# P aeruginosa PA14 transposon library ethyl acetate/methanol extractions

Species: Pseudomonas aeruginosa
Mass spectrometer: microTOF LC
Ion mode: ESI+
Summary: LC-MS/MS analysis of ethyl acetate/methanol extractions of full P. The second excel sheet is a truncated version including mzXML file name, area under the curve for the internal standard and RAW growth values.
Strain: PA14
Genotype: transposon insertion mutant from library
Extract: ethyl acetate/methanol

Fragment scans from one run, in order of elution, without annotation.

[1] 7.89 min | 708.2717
667.2393:100 669.2357:52 495.2614:33 668.2410:29 607.3925:25 551.3189:17 383.0854:16 651.2057:13 608.3954:12 663.4568:12 301.0348:11 670.2340:11 439.1999:9 299.0242:9

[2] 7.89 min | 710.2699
667.2368:100 669.2368:48 495.2688:34 668.2440:31 651.2031:15 663.4540:15 551.3286:15 670.2324:14 607.3817:12 439.2036:9 653.2019:9 415.1069:8 608.3958:7 708.2604:7

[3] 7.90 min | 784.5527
122.0962:100 123.0931:13 607.3845:11 495.2714:6 551.3239:5 439.2016:4 449.2638:3 124.0881:3 85.1050:3 483.1698:3 496.2686:3 609.3953:3 617.5891:3 363.1829:3

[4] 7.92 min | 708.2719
667.2349:100 669.2278:60 668.2427:33 607.3864:30 495.2671:27 551.3296:26 608.3896:14 651.1990:12 670.2357:12 439.2073:11 496.2657:11 663.4584:10 433.1137:9 653.1969:9

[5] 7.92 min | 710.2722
667.2405:100 669.2380:83 495.2664:77 607.3906:68 668.2407:56 551.3325:50 496.2688:36 383.0887:30 651.2062:30 552.3361:28 439.2031:27 670.2480:26 652.2164:22 299.0296:18

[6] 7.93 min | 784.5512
122.0963:100 124.0858:13 551.3169:13 123.0940:12 663.4533:9 607.3933:7 287.1651:7 617.5087:6 439.2068:5 552.3344:4 686.4426:4 260.1613:4 719.4619:4 273.2106:4

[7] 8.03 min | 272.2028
272.1989:100 270.1803:27 159.0663:21 184.0740:18 172.0723:16 185.0828:14 173.0844:10 188.0737:9 178.0450:7 254.2395:6 175.0612:6 145.0509:5 224.1577:5 256.1231:5

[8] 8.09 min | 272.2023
159.0625:100 172.0746:72 270.1845:71 185.0793:49 184.0768:46 160.0753:26 198.0807:18 175.0551:16 186.0896:13 214.1280:12 189.0537:11 103.0620:11 158.0576:11 183.0635:10

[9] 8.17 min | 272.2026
272.1997:100 159.0664:39 270.1861:31 185.0804:23 186.0832:18 184.0772:16 172.0746:13 175.0596:12 147.0734:10 255.1960:8 213.1317:8 173.0710:8 226.1570:8 146.0759:7

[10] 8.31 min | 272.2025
159.0663:100 270.1814:84 184.0723:58 185.0807:40 175.0586:26 172.0740:16 227.1253:15 145.0506:12 198.0984:12 128.0617:11 119.0721:11 200.0951:10 212.1457:10 162.0652:10

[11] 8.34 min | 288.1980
286.1718:100 186.0516:64 175.0592:51 147.0605:32 187.0500:18 188.0591:18 159.0681:13 146.0594:13 172.0686:10 194.9779:10 216.0981:10 190.0720:9 215.0780:8 203.0885:7

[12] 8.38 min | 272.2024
272.2000:100 184.0736:34 270.1837:26 159.0646:24 172.0760:16 185.0847:11 188.0630:11 186.0862:10 160.0739:8 157.0801:6 253.7594:6 187.1899:5 201.1046:5 174.1692:4

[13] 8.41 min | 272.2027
272.1990:100 159.0648:39 270.1836:28 184.0698:16 172.0743:15 160.0721:12 185.0819:11 173.0772:7 175.0641:7 176.0692:5 189.0718:4 198.0903:4 223.8529:4 143.0850:3

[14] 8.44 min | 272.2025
270.1829:100 184.0756:79 159.0668:60 185.0817:53 172.0781:37 175.0604:21 160.0726:15 186.0850:14 188.0736:14 168.0761:10 228.1548:9 146.0582:8 270.3203:8 200.0909:8
